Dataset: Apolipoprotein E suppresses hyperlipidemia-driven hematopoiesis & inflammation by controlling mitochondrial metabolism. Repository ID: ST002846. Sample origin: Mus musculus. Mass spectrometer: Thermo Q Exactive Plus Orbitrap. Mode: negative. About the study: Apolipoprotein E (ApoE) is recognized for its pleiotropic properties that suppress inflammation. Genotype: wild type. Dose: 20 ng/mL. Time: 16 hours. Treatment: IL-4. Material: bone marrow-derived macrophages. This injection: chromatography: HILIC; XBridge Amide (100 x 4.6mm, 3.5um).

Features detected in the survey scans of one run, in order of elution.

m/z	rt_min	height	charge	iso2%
243.1241	5.99	2.4e5	-	-
183.1393	5.99	2.3e5	-	-
128.0719	5.99	1.7e5	-	-
116.0256	5.99	1.5e5	-	-
229.0720	5.99	1.3e5	-	-
320.9839	5.99	1.3e5	-	-
225.0749	5.99	1.1e5	-	-
253.0717	5.99	9.6e4	-	-
247.1554	5.99	9.4e4	-	-
344.0180	5.99	8.8e4	-	-
328.1408	5.99	8.4e4	-	-
316.9891	5.99	7.1e4	-	-
323.0440	5.99	6.6e4	-	-
120.0569	5.99	6.4e4	-	-
261.1710	5.99	6.1e4	-	-
307.0190	5.99	5.9e4	-	-
181.0873	5.99	5.8e4	-	-
230.0285	5.99	5.7e4	-	-
144.9863	5.99	5.0e4	-	-
173.0822	6.02	8.6e5	-	-
179.0352	6.02	4.3e5	-	-
357.1563	6.02	3.3e5	1	-
247.1191	6.02	2.3e5	-	-
245.1033	6.02	1.8e5	-	-
273.1346	6.02	1.7e5	-	-
289.1297	6.02	1.4e5	-	-
204.1325	6.02	1.1e5	-	-
318.9863	6.02	1.1e5	-	-
232.9795	6.02	1.1e5	-	-
259.0826	6.02	1.0e5	-	-
273.0985	6.02	9.0e4	-	-
259.1553	6.02	8.9e4	-	-
442.0552	6.02	8.7e4	-	-
249.1347	6.02	8.5e4	-	-
321.0461	6.02	7.9e4	-	-
257.1035	6.02	7.9e4	-	-
123.0123	6.02	7.0e4	-	-
211.8275	6.02	6.2e4	-	-
120.0167	6.02	6.0e4	-	-
231.0877	6.05	5.2e5	-	-
261.1346	6.05	1.7e5	-	-
249.0983	6.05	6.3e4	-	-
400.1024	6.05	6.0e4	-	-
215.8250	6.05	5.6e4	-	-
71.0504	6.05	5.5e4	-	-
277.1661	6.05	4.9e4	-	-
227.0929	6.08	9.5e5	1	-
126.0563	6.08	6.9e5	-	-
201.0772	6.08	5.8e5	1	-
219.0877	6.08	3.1e5	-	-
113.0610	6.08	2.4e5	-	-
101.0244	6.08	2.3e5	-	-
259.1190	6.08	2.0e5	-	-
398.1054	6.08	1.6e5	-	-
114.0198	6.08	1.4e5	-	-
341.1615	6.08	1.3e5	-	-
144.9677	6.08	1.1e5	-	-
171.9867	6.08	1.0e5	-	-
297.1712	6.08	9.1e4	-	-
215.0565	6.08	7.8e4	-	-
263.1139	6.08	7.8e4	-	-
140.9867	6.08	7.1e4	-	-
123.0454	6.08	6.7e4	-	-
329.1612	6.08	6.5e4	-	-
303.2181	6.08	5.6e4	-	-
206.1118	6.08	4.9e4	-	-
193.0873	6.11	1.1e6	1	-
219.1241	6.11	5.0e5	-	-
185.0459	6.11	2.1e5	-	-
172.0983	6.11	1.5e5	-	-
202.1089	6.11	1.4e5	-	-
342.0788	6.11	1.0e5	-	-
267.1371	6.11	9.5e4	-	-
176.1012	6.11	8.9e4	-	-
275.1504	6.11	8.8e4	-	-
303.1454	6.11	8.8e4	-	-
122.0250	6.11	8.3e4	-	-
371.1056	6.11	7.6e4	-	-
273.1711	6.11	7.0e4	-	-
289.1660	6.11	6.4e4	-	-
60.0199	6.11	6.2e4	-	-
184.9862	6.11	5.9e4	-	-
239.0597	6.11	4.9e4	-	-
203.1292	6.14	8.2e5	-	-
217.1084	6.14	7.5e5	-	-
173.0458	6.14	5.8e5	-	-
191.0928	6.14	4.5e5	-	-
169.0122	6.14	2.1e5	-	-
205.0720	6.14	1.8e5	-	-
141.0125	6.14	1.3e5	-	-
99.0452	6.14	1.2e5	-	-
275.1138	6.14	9.2e4	-	-
277.1296	6.14	8.1e4	-	-
263.1502	6.14	8.1e4	-	-
119.0316	6.14	7.6e4	-	-
260.9742	6.14	7.3e4	-	-
303.0677	6.14	6.6e4	-	-
180.0419	6.14	6.5e4	-	-
217.0721	6.17	6.1e5	1	-
203.0565	6.17	4.1e5	-	-
